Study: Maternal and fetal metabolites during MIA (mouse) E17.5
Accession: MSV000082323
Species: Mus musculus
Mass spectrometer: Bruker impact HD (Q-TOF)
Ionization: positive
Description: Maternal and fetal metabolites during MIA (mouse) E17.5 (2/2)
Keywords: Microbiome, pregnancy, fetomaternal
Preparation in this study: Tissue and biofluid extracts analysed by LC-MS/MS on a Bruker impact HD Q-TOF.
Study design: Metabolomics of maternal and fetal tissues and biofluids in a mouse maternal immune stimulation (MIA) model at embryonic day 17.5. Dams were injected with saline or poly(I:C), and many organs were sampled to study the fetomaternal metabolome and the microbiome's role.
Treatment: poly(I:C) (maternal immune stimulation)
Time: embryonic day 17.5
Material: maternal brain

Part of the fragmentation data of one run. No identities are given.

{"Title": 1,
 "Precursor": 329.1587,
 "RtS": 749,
 "mz": [329.1570, 327.3436, 327.2887, 327.2522, 311.2510, 293.2171, 284.9017, 283.1469, 263.8946, 253.9086, 248.8980, 245.8788, 240.1777, 235.8969, 212.8860, 121.0584, 115.9668, 91.0566, 90.9741],
 "rel_int": [100, 9, 8, 20, 6, 8, 8, 6, 25, 7, 4, 9, 12, 7, 7, 10, 9, 6, 4]}

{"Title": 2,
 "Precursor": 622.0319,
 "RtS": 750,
 "mz": [622.0312, 620.3790, 620.3143, 619.4935, 619.3683, 619.2936, 619.2020, 618.4293, 608.5631, 602.0023, 579.0308, 575.3724, 573.3516, 553.1860, 475.9915, 464.4408, 457.9856, 457.2168, 455.0008, 448.2265, 409.2536, 393.9480, 343.1769, 331.9494, 329.9636, 287.1766, 269.9558, 249.1154, 247.2449, 245.9451, 244.9289, 229.1371, 204.9755, 173.0783, 87.0414, 80.9484],
 "rel_int": [87, 24, 5, 4, 100, 6, 4, 5, 4, 4, 4, 4, 12, 4, 5, 6, 6, 4, 4, 5, 5, 4, 4, 8, 9, 4, 6, 4, 4, 4, 4, 5, 8, 4, 4, 4]}

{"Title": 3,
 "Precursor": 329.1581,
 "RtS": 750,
 "mz": [329.1575, 327.1709, 304.9283, 286.9037, 285.1629, 283.2886, 283.1543, 272.0965, 264.8979, 263.8831, 262.8708, 257.8844, 240.8656, 237.9053, 235.8959, 230.8824, 229.8909, 216.8752, 212.8813, 199.0915, 176.9830, 174.1234, 143.0753, 119.9692],
 "rel_int": [100, 9, 12, 10, 6, 5, 5, 7, 8, 5, 5, 6, 5, 8, 14, 7, 9, 4, 7, 6, 5, 4, 6, 5]}

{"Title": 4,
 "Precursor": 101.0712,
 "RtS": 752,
 "mz": [101.0707, 98.0073],
 "rel_int": [100, 7]}

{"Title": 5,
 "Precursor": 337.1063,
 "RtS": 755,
 "mz": [337.1062, 335.2148, 335.1381, 335.0885, 334.6961, 329.9768, 324.7591, 280.1185, 279.2345, 279.1158, 199.0954, 158.0131, 156.0172, 137.0618, 135.0432, 133.9756, 115.9612, 115.8976, 107.0448, 86.0614],
 "rel_int": [100, 10, 8, 10, 5, 8, 15, 8, 6, 7, 5, 5, 8, 14, 7, 9, 7, 5, 11, 7]}

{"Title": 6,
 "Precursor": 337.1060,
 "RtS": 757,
 "mz": [337.1048, 335.3199, 335.2150, 335.1544, 302.8247, 290.2871, 280.3058, 277.2140, 267.1021, 222.9453, 116.9739, 80.9470],
 "rel_int": [100, 11, 23, 8, 13, 7, 14, 5, 7, 8, 7, 8]}

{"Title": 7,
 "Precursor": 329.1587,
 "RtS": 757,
 "mz": [329.1619, 327.3883, 327.2424, 327.2109, 327.1836, 291.1422, 285.1089, 283.9090, 283.1613, 282.9078, 281.9690, 281.9046, 279.9086, 263.8919, 263.8605, 261.8957, 253.1783, 251.8490, 248.8662, 231.8745, 212.8832, 151.0779, 135.9602, 118.9648, 115.9693],
 "rel_int": [100, 7, 7, 6, 5, 9, 5, 7, 6, 7, 6, 5, 9, 8, 10, 7, 11, 6, 7, 9, 11, 11, 13, 9, 11]}

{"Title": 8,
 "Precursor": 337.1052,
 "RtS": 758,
 "mz": [337.1049, 335.2184, 335.1316, 304.1552, 296.1499, 180.8780, 179.0730, 149.1324, 137.0542, 134.9961, 132.9944, 112.0746, 97.0921],
 "rel_int": [100, 7, 6, 5, 7, 6, 8, 8, 7, 8, 13, 4, 5]}

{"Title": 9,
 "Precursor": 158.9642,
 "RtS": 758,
 "mz": [158.9610, 116.9024, 90.9770],
 "rel_int": [5, 8, 100]}

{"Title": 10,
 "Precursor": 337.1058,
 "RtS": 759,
 "mz": [337.1069, 335.2182, 335.1786, 303.1100, 261.1503, 204.1781, 196.1402, 136.0678],
 "rel_int": [100, 13, 12, 6, 6, 4, 9, 8]}

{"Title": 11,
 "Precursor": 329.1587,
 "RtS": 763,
 "mz": [329.1580, 327.1277, 286.9080, 286.3173, 283.1695, 283.1385, 281.9040, 281.8703, 265.8898, 263.8918, 262.8970, 244.8043, 240.2834, 235.8950, 234.9058, 233.8725, 227.0058, 217.8846, 136.0634, 135.0032, 90.9815],
 "rel_int": [100, 6, 8, 8, 6, 5, 17, 6, 5, 10, 5, 5, 7, 8, 8, 6, 5, 5, 5, 6, 11]}

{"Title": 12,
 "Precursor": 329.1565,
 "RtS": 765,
 "mz": [329.1577, 327.2591, 327.1660, 323.9737, 314.1893, 283.1528, 281.8969, 280.8982, 279.2253, 270.9168, 265.8874, 264.8755, 263.8906, 254.9292, 254.1871, 245.8787, 241.8849, 240.8729, 217.8869, 190.9132, 189.0096, 176.9907, 174.9876, 137.0082, 118.9680, 115.9637, 88.0799, 80.9491],
 "rel_int": [100, 10, 7, 5, 7, 25, 8, 6, 7, 6, 6, 9, 9, 7, 7, 7, 8, 7, 15, 12, 11, 9, 9, 6, 6, 10, 13, 6]}

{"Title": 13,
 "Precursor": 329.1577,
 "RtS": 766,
 "mz": [329.1588, 327.2633, 327.2173, 327.1639, 293.2061, 287.8982, 283.9034, 283.1605, 282.9201, 271.9259, 270.9514, 267.8124, 265.8870, 264.8930, 263.8722, 263.8264, 235.8957, 217.8978, 194.8707, 190.0753, 162.9031, 135.0076],
 "rel_int": [100, 9, 8, 7, 7, 5, 7, 8, 6, 5, 5, 5, 7, 5, 8, 9, 5, 5, 7, 5, 6, 7]}

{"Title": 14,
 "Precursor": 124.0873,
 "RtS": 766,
 "mz": [124.0871, 123.9648, 123.9403, 123.0930, 123.0554],
 "rel_int": [100, 6, 1, 11, 3]}

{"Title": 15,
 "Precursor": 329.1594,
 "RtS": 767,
 "mz": [329.1551, 327.3151, 327.1942, 327.1003, 325.9494, 311.3131, 307.9640, 306.0053, 305.9804, 290.9720, 286.9042, 283.1481, 282.0979, 282.0597, 281.9081, 273.0798, 265.2531, 264.8959, 263.8941, 262.9060, 261.8891, 258.8792, 249.0394, 235.8928, 210.8967, 205.1068, 158.9619, 153.9826, 111.1101, 90.9761, 80.9486],
 "rel_int": [100, 8, 5, 11, 6, 7, 5, 5, 4, 6, 8, 13, 5, 7, 4, 6, 6, 5, 15, 4, 7, 4, 6, 5, 6, 6, 5, 6, 7, 6, 15]}

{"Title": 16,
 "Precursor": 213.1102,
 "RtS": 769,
 "mz": [213.1100, 193.9501, 188.0833, 170.1922, 130.0883, 118.0687],
 "rel_int": [100, 7, 7, 7, 52, 11]}

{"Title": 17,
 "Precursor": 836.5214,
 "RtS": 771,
 "mz": [836.5139, 834.6387, 833.5834, 833.4597, 832.5775, 832.4876, 782.5623, 774.5139, 773.5181, 651.5319, 650.5051, 649.5257, 646.4990, 599.5078, 559.5189, 553.2427, 509.2026, 508.2828, 489.2248, 488.2356, 487.2318, 443.2400, 374.2136, 350.9879, 329.2499, 311.0169, 229.0188, 226.0224, 200.1221, 185.0732, 184.0736, 184.0509, 167.9784, 146.9842, 142.9471, 121.1018],
 "rel_int": [100, 26, 19, 5, 32, 9, 11, 8, 6, 9, 8, 6, 4, 4, 4, 5, 4, 8, 4, 7, 7, 7, 6, 4, 7, 5, 4, 10, 4, 6, 29, 4, 6, 13, 4, 4]}

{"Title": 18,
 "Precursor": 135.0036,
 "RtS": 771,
 "mz": [135.0034, 123.9602, 118.9665, 92.9469, 91.9656, 74.9384],
 "rel_int": [69, 100, 49, 66, 60, 51]}

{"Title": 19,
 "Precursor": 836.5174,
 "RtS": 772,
 "mz": [836.5244, 834.7986, 834.6384, 833.5881, 833.2244, 832.5754, 802.6952, 782.5548, 774.5102, 773.5085, 767.5598, 723.5071, 651.5298, 649.5197, 599.4887, 553.2597, 552.2479, 509.2094, 508.2787, 502.8787, 487.2158, 483.2608, 465.2443, 443.2533, 374.2161, 373.2103, 355.0738, 351.2393, 329.2379, 277.2747, 256.7477, 226.0199, 198.9802, 185.9927, 184.0762, 167.9825],
 "rel_int": [100, 3, 14, 25, 3, 16, 3, 6, 5, 6, 3, 5, 8, 6, 4, 5, 5, 5, 3, 3, 6, 3, 5, 4, 3, 4, 3, 3, 6, 3, 3, 3, 3, 8, 29, 8]}

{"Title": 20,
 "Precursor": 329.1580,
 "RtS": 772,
 "mz": [329.1585, 327.2444, 286.9014, 286.1782, 284.1212, 283.9058, 283.1543, 263.8686, 262.9518, 262.8911, 255.8995, 255.1259, 248.8445, 245.8773, 230.8852, 180.0805, 143.0816, 134.9993, 133.9720, 80.9460],
 "rel_int": [100, 8, 5, 5, 6, 5, 16, 5, 5, 6, 5, 5, 4, 6, 12, 6, 5, 5, 5, 10]}

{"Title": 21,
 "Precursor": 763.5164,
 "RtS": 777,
 "mz": [763.5161, 761.5872, 760.5839, 185.0772, 184.0747, 124.9994, 102.0743, 101.0710],
 "rel_int": [4, 17, 34, 6, 100, 4, 4, 77]}

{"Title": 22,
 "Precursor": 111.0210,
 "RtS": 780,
 "mz": [107.0159, 101.0133, 100.9509, 100.0133, 99.0062, 97.0067, 88.0061, 84.0793],
 "rel_int": [64, 62, 31, 100, 65, 56, 47, 31]}

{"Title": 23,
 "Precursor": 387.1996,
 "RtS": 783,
 "mz": [387.2012, 385.2620, 364.0000, 349.0989, 345.0623, 342.7581, 342.1982, 342.1414, 341.2023, 339.3459, 329.1577, 315.1554, 283.1508, 283.1019, 282.0498, 253.0000, 216.9249, 107.9665, 80.9471],
 "rel_int": [100, 57, 7, 8, 5, 4, 5, 4, 9, 6, 4, 7, 10, 6, 4, 6, 5, 8, 5]}

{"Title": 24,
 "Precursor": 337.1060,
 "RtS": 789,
 "mz": [337.1049, 335.2209, 335.1879, 335.1625, 329.9641, 321.3222, 316.0457, 275.9267, 190.9152, 135.0025, 100.1133],
 "rel_int": [100, 40, 9, 6, 10, 4, 10, 6, 11, 10, 12]}

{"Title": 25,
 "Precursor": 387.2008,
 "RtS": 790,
 "mz": [387.2000, 385.2585, 384.7056, 383.8749, 377.3401, 366.9696, 345.1348, 341.1904, 334.7056, 327.1724, 308.9615, 269.1536, 265.1767, 218.9173, 181.0485, 174.9638, 168.0760, 132.9911],
 "rel_int": [100, 45, 5, 7, 5, 4, 2, 5, 4, 3, 3, 2, 4, 4, 3, 6, 4, 4]}

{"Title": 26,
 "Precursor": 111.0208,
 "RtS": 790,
 "mz": [109.0225, 106.0178, 104.0346, 98.0089],
 "rel_int": [94, 97, 88, 100]}

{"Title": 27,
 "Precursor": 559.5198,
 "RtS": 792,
 "mz": [559.5194, 557.8450, 557.3961, 557.3301, 556.3788, 551.4655, 544.5025, 525.9849, 515.3325, 513.3464, 494.7457, 482.2805, 470.9394, 459.4597, 458.2882, 457.2796, 429.2868, 324.3029, 282.2885, 222.9489, 168.0807, 158.0614, 108.0517, 90.9768, 80.9515],
 "rel_int": [100, 1, 1, 1, 3, 1, 1, 1, 3, 1, 1, 1, 1, 1, 1, 2, 1, 1, 1, 1, 1, 1, 1, 1, 1]}

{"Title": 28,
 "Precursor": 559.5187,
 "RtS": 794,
 "mz": [559.5178, 557.3617, 557.0486, 556.9445, 556.3845, 556.0474, 555.4478, 534.3344, 516.3124, 515.3386, 515.1790, 501.8942, 487.3163, 470.3578, 439.0802, 434.9677, 421.8530, 355.2112, 337.1050, 323.0493, 310.3135, 292.6841, 272.0290, 216.1363, 206.2246, 140.0455, 136.0858, 119.9777, 87.0415],
 "rel_int": [100, 1, 1, 1, 1, 1, 1, 1, 3, 2, 1, 1, 1, 1, 2, 1, 1, 1, 1, 1, 1, 1, 1, 1, 1, 1, 1, 1, 4]}

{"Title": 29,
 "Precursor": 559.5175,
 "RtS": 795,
 "mz": [559.5184, 557.9898, 557.2686, 556.4054, 556.3658, 516.3162, 515.3178, 511.2729, 511.0042, 503.1326, 469.2942, 396.8796, 371.1741, 320.9582, 286.0175, 261.1212, 203.1291, 184.0632, 181.1468, 159.1076, 157.1238, 157.0779, 99.0808, 87.0448, 82.9467],
 "rel_int": [100, 1, 1, 1, 1, 1, 2, 1, 2, 1, 1, 1, 1, 1, 1, 1, 1, 1, 1, 1, 1, 1, 1, 1, 1]}

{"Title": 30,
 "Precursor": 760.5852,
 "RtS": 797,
 "mz": [760.5855, 757.5554, 757.4954, 756.9933, 185.0766, 184.0746, 125.0014],
 "rel_int": [68, 8, 5, 9, 6, 100, 4]}

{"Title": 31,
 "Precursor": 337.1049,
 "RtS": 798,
 "mz": [337.1071, 335.2198, 335.0172, 297.3226, 273.1687, 229.0578, 210.9127, 202.9889, 99.0795],
 "rel_int": [100, 12, 4, 5, 6, 4, 7, 7, 10]}

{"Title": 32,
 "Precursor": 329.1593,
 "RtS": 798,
 "mz": [329.1597, 327.2543, 307.9744, 292.1696, 289.1330, 288.9082, 287.3000, 286.9098, 286.1418, 283.9013, 283.1530, 263.8957, 261.1280, 255.2129, 246.8907, 232.8429, 206.1165, 205.8832, 134.9850, 117.9594, 115.0530, 90.9763],
 "rel_int": [100, 10, 4, 6, 4, 6, 4, 6, 3, 3, 6, 6, 4, 7, 7, 9, 5, 6, 8, 4, 5, 15]}

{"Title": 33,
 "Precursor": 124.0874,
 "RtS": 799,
 "mz": [124.0872, 83.0592],
 "rel_int": [100, 2]}

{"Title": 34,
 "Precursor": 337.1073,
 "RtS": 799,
 "mz": [335.2282, 335.1833, 335.1377, 317.2039, 299.1235, 295.9396, 294.1900, 276.1436, 270.9754, 249.1088, 230.1045, 220.1746, 190.9023, 160.9482, 135.0022],
 "rel_int": [100, 90, 58, 48, 50, 58, 35, 83, 33, 60, 65, 55, 40, 48, 65]}

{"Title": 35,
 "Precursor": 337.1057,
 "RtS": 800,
 "mz": [337.1076, 335.2207, 335.1988, 335.0826, 317.9819, 317.2054, 295.0748, 272.9958, 236.1319, 220.9701, 191.1094, 150.9770, 123.1155, 117.9594, 111.1163, 80.9458],
 "rel_int": [100, 16, 11, 7, 5, 7, 5, 4, 6, 7, 7, 7, 6, 4, 10, 9]}

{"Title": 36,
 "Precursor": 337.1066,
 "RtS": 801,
 "mz": [337.1073, 335.2208, 335.1815, 335.0996, 331.7528, 319.2435, 296.3312, 294.2156, 280.1471, 277.1424, 271.9897, 270.9739, 267.9850, 261.7082, 253.1354, 217.0748, 165.9323, 127.1424, 124.0824, 118.0889, 101.0720, 98.1016, 80.9469],
 "rel_int": [100, 16, 6, 10, 4, 14, 7, 9, 7, 6, 9, 7, 6, 5, 7, 11, 5, 5, 6, 6, 7, 7, 6]}

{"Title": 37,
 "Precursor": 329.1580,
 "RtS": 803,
 "mz": [329.1601, 327.3767, 327.2842, 327.2459, 327.2104, 325.7235, 310.2031, 286.9959, 286.9001, 286.3034, 283.9032, 283.1601, 281.8994, 263.8898, 262.8916, 260.9939, 241.2797, 234.8582, 229.0952, 207.8840, 191.1016, 190.0577, 134.9989, 123.9366, 120.0865, 90.9785],
 "rel_int": [100, 8, 4, 6, 10, 7, 10, 9, 7, 9, 7, 12, 14, 12, 8, 4, 5, 11, 6, 6, 6, 8, 6, 7, 8, 25]}

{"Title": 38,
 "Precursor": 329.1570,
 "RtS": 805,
 "mz": [329.1597, 327.2279, 304.9297, 291.1366, 287.1482, 286.9018, 284.1505, 283.9055, 283.1778, 283.1519, 281.8919, 268.9999, 265.8955, 263.8867, 234.9017, 211.8840, 175.0749, 164.1132, 158.9611, 135.0011, 118.9586, 90.9753],
 "rel_int": [100, 9, 9, 6, 5, 5, 14, 6, 9, 14, 7, 11, 6, 21, 4, 6, 6, 6, 4, 10, 7, 16]}

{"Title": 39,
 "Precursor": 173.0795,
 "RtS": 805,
 "mz": [173.0825, 151.9428],
 "rel_int": [100, 9]}

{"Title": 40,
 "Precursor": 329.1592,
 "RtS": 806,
 "mz": [329.1605, 327.3781, 327.2171, 327.1197, 327.0886, 325.9861, 309.3081, 286.8674, 286.3103, 283.0941, 281.8989, 280.9016, 265.8891, 263.8874, 263.8622, 262.8974, 247.9050, 244.8907, 242.8745, 236.2129, 191.1088, 159.9761, 158.9629, 149.0595, 134.9999, 116.9731, 108.9745, 90.9766, 89.0699],
 "rel_int": [100, 17, 8, 4, 10, 6, 10, 10, 5, 6, 6, 6, 5, 9, 5, 6, 8, 5, 8, 5, 9, 8, 14, 5, 19, 9, 6, 15, 8]}
